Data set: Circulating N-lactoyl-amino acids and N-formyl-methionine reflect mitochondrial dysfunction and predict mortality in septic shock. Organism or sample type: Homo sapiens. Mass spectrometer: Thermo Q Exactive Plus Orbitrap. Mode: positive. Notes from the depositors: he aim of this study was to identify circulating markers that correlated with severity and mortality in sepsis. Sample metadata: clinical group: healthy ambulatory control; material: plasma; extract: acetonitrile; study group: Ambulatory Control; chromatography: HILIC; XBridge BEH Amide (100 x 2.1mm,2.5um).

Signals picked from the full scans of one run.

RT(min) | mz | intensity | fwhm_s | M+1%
13.11 | 209.073 | 3.8e4 | 96 | -
13.17 | 203.053 | 7.7e4 | 110 | -
13.17 | 127.075 | 3.5e4 | 25 | -
13.33 | 198.943 | 1.7e5 | 116 | -
13.42 | 135.080 | 1.9e5 | 133 | -
13.42 | 159.113 | 9.1e4 | 340 | -
13.42 | 122.060 | 8.5e4 | 127 | -
13.42 | 144.066 | 5.8e4 | 328 | -
13.42 | 76.039 | 4.4e4 | 99 | -
13.42 | 210.061 | 4.4e4 | 74 | -
13.44 | 215.093 | 2.9e4 | 98 | -
13.46 | 176.961 | 1.7e5 | 117 | -
13.48 | 215.016 | 2.9e5 | 145 | 8
13.50 | 214.090 | 2.4e5 | 100 | -
13.50 | 347.017 | 1.7e5 | 116 | -
13.50 | 119.086 | 1.7e5 | 141 | -
13.50 | 126.055 | 9.3e4 | 174 | -
13.50 | 368.999 | 7.4e4 | 125 | -
13.50 | 81.070 | 4.9e4 | 107 | -
13.50 | 188.092 | 4.2e4 | 201 | -
13.50 | 127.075 | 4.2e4 | 30 | -
13.53 | 118.050 | 5.7e4 | 112 | -
13.53 | 106.068 | 5.6e4 | 113 | -
13.53 | 254.939 | 2.9e4 | 194 | -
13.53 | 155.081 | 2.8e4 | 232 | -
13.57 | 88.039 | 6.7e4 | 112 | -
13.57 | 85.028 | 4.6e4 | 100 | -
13.57 | 230.990 | 4.2e4 | 46 | -
13.57 | 142.061 | 3.5e4 | 409 | -
13.57 | 130.059 | 3.2e4 | 179 | -
13.61 | 108.044 | 6.3e4 | 176 | -
13.64 | 104.071 | 2.7e5 | 504 | -
13.64 | 100.039 | 9.9e4 | 212 | -
13.64 | 131.118 | 9.7e4 | 225 | -
13.64 | 288.196 | 3.5e4 | 117 | -
13.64 | 143.070 | 3.3e4 | 90 | -
13.64 | 98.975 | 3.0e4 | 71 | -
13.64 | 85.048 | 2.8e4 | 139 | -
13.66 | 99.044 | 4.2e4 | 104 | -
13.72 | 122.081 | 8.5e5 | 103 | -
13.72 | 101.035 | 7.3e4 | 472 | -
13.72 | 290.906 | 6.6e4 | 76 | -
13.72 | 180.087 | 6.1e4 | 129 | -
13.72 | 97.065 | 4.1e4 | 107 | -
13.72 | 132.075 | 4.0e4 | 123 | -
13.81 | 114.066 | 1.3e5 | 54 | -
13.81 | 124.039 | 1.1e5 | 311 | -
13.81 | 168.998 | 5.4e4 | 62 | -
13.81 | 103.050 | 5.2e4 | 158 | -
13.81 | 112.039 | 3.4e4 | 146 | -
13.83 | 155.974 | 2.3e5 | 39 | -
13.83 | 88.058 | 1.9e5 | 131 | -
13.83 | 173.985 | 7.4e4 | 39 | -
13.83 | 197.001 | 5.9e4 | 45 | -
13.83 | 137.132 | 4.4e4 | 111 | -
13.83 | 139.050 | 4.0e4 | 325 | -
13.83 | 138.055 | 3.4e4 | 149 | -
13.83 | 115.075 | 3.3e4 | 92 | -
13.83 | 190.107 | 3.2e4 | 218 | -
13.83 | 128.045 | 3.0e4 | 154 | -
13.83 | 84.056 | 2.8e4 | 95 | -
13.97 | 224.965 | 7.6e4 | 66 | -
13.97 | 209.990 | 7.1e4 | 79 | -
13.97 | 170.081 | 3.1e4 | 187 | -
13.99 | 161.024 | 1.8e5 | 65 | -
13.99 | 199.009 | 7.8e4 | 80 | -
13.99 | 210.988 | 5.5e4 | 70 | -
13.99 | 101.060 | 4.1e4 | 99 | -
14.01 | 208.991 | 7.6e5 | 74 | -
14.01 | 254.975 | 2.3e5 | 79 | -
14.01 | 263.056 | 1.3e5 | 124 | -
14.01 | 274.932 | 9.4e4 | 79 | -
14.01 | 240.000 | 8.0e4 | 86 | -
14.01 | 240.998 | 5.7e4 | 86 | -
14.01 | 113.060 | 5.0e4 | 84 | -
14.01 | 316.979 | 4.4e4 | 65 | -
14.01 | 286.968 | 4.1e4 | 90 | -
14.01 | 279.030 | 3.0e4 | 96 | -
14.10 | 84.044 | 5.3e5 | 201 | -
14.10 | 263.038 | 5.7e4 | 89 | -
14.10 | 79.021 | 4.2e4 | 142 | -
14.10 | 256.973 | 3.4e4 | 65 | -
14.10 | 141.091 | 3.4e4 | 140 | -
14.12 | 239.001 | 8.8e5 | 84 | -
14.12 | 318.939 | 1.7e5 | 53 | 17
14.12 | 313.983 | 1.3e5 | 55 | 19
14.12 | 136.076 | 7.6e4 | 172 | -
14.12 | 174.972 | 7.1e4 | 61 | -
14.12 | 382.200 | 6.0e4 | 87 | -
14.12 | 317.172 | 5.6e4 | 9 | -
14.12 | 250.988 | 5.1e4 | 20 | -
14.12 | 152.071 | 4.5e4 | 240 | -
14.12 | 158.081 | 4.4e4 | 182 | -
14.12 | 501.198 | 4.4e4 | 126 | -
14.12 | 317.942 | 4.2e4 | 39 | -
14.12 | 333.146 | 3.3e4 | 8 | -
14.12 | 528.198 | 2.8e4 | 68 | -
14.14 | 191.073 | 1.5e5 | 62 | -
14.14 | 295.190 | 1.3e5 | 7 | -
14.14 | 114.066 | 1.1e5 | 18 | -
14.14 | 167.037 | 5.6e4 | 59 | -
14.14 | 247.040 | 3.7e4 | 86 | -
14.14 | 312.987 | 3.4e4 | 25 | -
14.14 | 340.248 | 2.9e4 | 7 | -
14.16 | 127.075 | 4.1e4 | 20 | -
14.18 | 229.050 | 3.0e5 | 54 | 8
14.18 | 231.066 | 2.3e5 | 65 | 7
14.18 | 189.058 | 1.5e5 | 59 | 9
14.18 | 134.118 | 1.0e5 | 24 | -
14.18 | 165.021 | 7.3e4 | 62 | -
14.18 | 93.021 | 7.1e4 | 184 | -
14.18 | 259.061 | 6.7e4 | 82 | -
14.18 | 334.137 | 4.9e4 | 74 | -
14.18 | 312.155 | 4.6e4 | 14 | -
14.18 | 409.200 | 4.5e4 | 47 | -
14.18 | 197.988 | 4.1e4 | 39 | -
14.18 | 245.024 | 3.7e4 | 72 | -
14.18 | 222.112 | 3.0e4 | 18 | -
14.18 | 334.912 | 2.9e4 | 38 | -
14.21 | 194.118 | 3.4e5 | 13 | 12
14.21 | 172.097 | 6.6e4 | 83 | -
14.21 | 261.076 | 5.9e4 | 126 | -
14.21 | 271.227 | 3.9e4 | 7 | -
14.21 | 457.161 | 3.7e4 | 89 | -
14.23 | 155.070 | 6.8e4 | 82 | -
14.23 | 299.258 | 4.9e4 | 7 | -
14.25 | 172.133 | 1.2e5 | 9 | -
14.25 | 217.107 | 1.1e5 | 13 | -
14.25 | 126.066 | 8.7e4 | 32 | -
14.25 | 185.081 | 6.0e4 | 13 | -
14.25 | 109.101 | 5.9e4 | 30 | -
14.25 | 288.004 | 5.1e4 | 42 | -
14.25 | 155.107 | 4.9e4 | 16 | -
14.25 | 338.163 | 4.8e4 | 55 | -
14.25 | 223.045 | 4.2e4 | 103 | -
14.25 | 161.082 | 2.9e4 | 20 | -
14.27 | 339.264 | 1.4e5 | 7 | 19
14.27 | 108.056 | 6.3e4 | 14 | -
14.27 | 95.086 | 5.1e4 | 111 | -
14.27 | 220.133 | 5.1e4 | 8 | -
14.27 | 223.063 | 4.9e4 | 9 | -
14.27 | 192.088 | 4.4e4 | 13 | -
14.27 | 186.149 | 4.4e4 | 8 | -
14.27 | 226.107 | 3.2e4 | 87 | -
14.27 | 123.080 | 2.9e4 | 8 | -
14.29 | 120.056 | 2.1e5 | 16 | -
14.29 | 122.071 | 1.5e5 | 13 | -
14.29 | 316.188 | 1.4e5 | 8 | -
14.29 | 329.005 | 1.3e5 | 9 | -
14.29 | 327.008 | 1.2e5 | 9 | -
14.29 | 200.164 | 6.3e4 | 8 | -
14.29 | 143.118 | 5.9e4 | 13 | -
14.29 | 137.071 | 5.8e4 | 28 | -
14.29 | 399.250 | 5.8e4 | 9 | -
14.29 | 294.206 | 5.5e4 | 8 | -
14.29 | 173.082 | 4.9e4 | 12 | -
14.29 | 149.082 | 4.8e4 | 18 | -
14.29 | 199.169 | 4.7e4 | 72 | -
14.29 | 98.984 | 4.2e4 | 9 | -
14.29 | 332.162 | 4.0e4 | 7 | -
14.29 | 159.067 | 3.4e4 | 11 | -
14.29 | 331.002 | 3.2e4 | 11 | -
14.29 | 177.055 | 2.9e4 | 8 | -
14.29 | 161.096 | 2.9e4 | 7 | -
14.32 | 228.196 | 2.0e5 | 9 | 15
14.32 | 214.180 | 8.5e4 | 8 | -
14.32 | 135.067 | 4.8e4 | 14 | -
14.32 | 163.075 | 4.4e4 | 9 | -
14.32 | 163.098 | 3.0e4 | 13 | -
14.34 | 174.077 | 7.9e4 | 12 | -
14.34 | 158.154 | 5.1e4 | 9 | -
14.34 | 473.264 | 4.5e4 | 8 | -
14.34 | 146.071 | 3.2e4 | 11 | -
14.34 | 136.087 | 2.9e4 | 17 | -
14.36 | 149.023 | 4.1e5 | 13 | 8
14.36 | 313.143 | 3.8e5 | 12 | 22
14.36 | 91.054 | 1.7e5 | 16 | 7
14.36 | 279.159 | 1.6e5 | 9 | 17
14.36 | 205.086 | 1.1e5 | 11 | -
14.36 | 415.211 | 1.0e5 | 9 | -
14.36 | 134.071 | 9.9e4 | 17 | -
14.36 | 262.238 | 8.9e4 | 9 | -
14.36 | 288.253 | 8.6e4 | 9 | 18
14.36 | 432.238 | 7.4e4 | 8 | 29
14.36 | 358.201 | 5.5e4 | 8 | -
14.36 | 258.243 | 5.3e4 | 9 | -
14.36 | 148.087 | 3.8e4 | 17 | -
14.36 | 179.118 | 3.8e4 | 12 | -
14.36 | 460.269 | 3.4e4 | 8 | -
14.36 | 217.083 | 3.1e4 | 17 | -
14.36 | 154.061 | 3.0e4 | 54 | -
14.36 | 353.266 | 2.9e4 | 8 | -
14.36 | 107.070 | 2.8e4 | 137 | -
14.38 | 290.269 | 6.5e5 | 9 | 17
14.38 | 256.263 | 8.1e4 | 9 | -
14.38 | 282.279 | 6.7e4 | 9 | -
14.38 | 318.300 | 5.6e4 | 9 | -
14.45 | 125.107 | 1.1e5 | 11 | -
14.45 | 128.107 | 9.5e4 | 200 | -
14.45 | 782.569 | 3.9e4 | 9 | 43
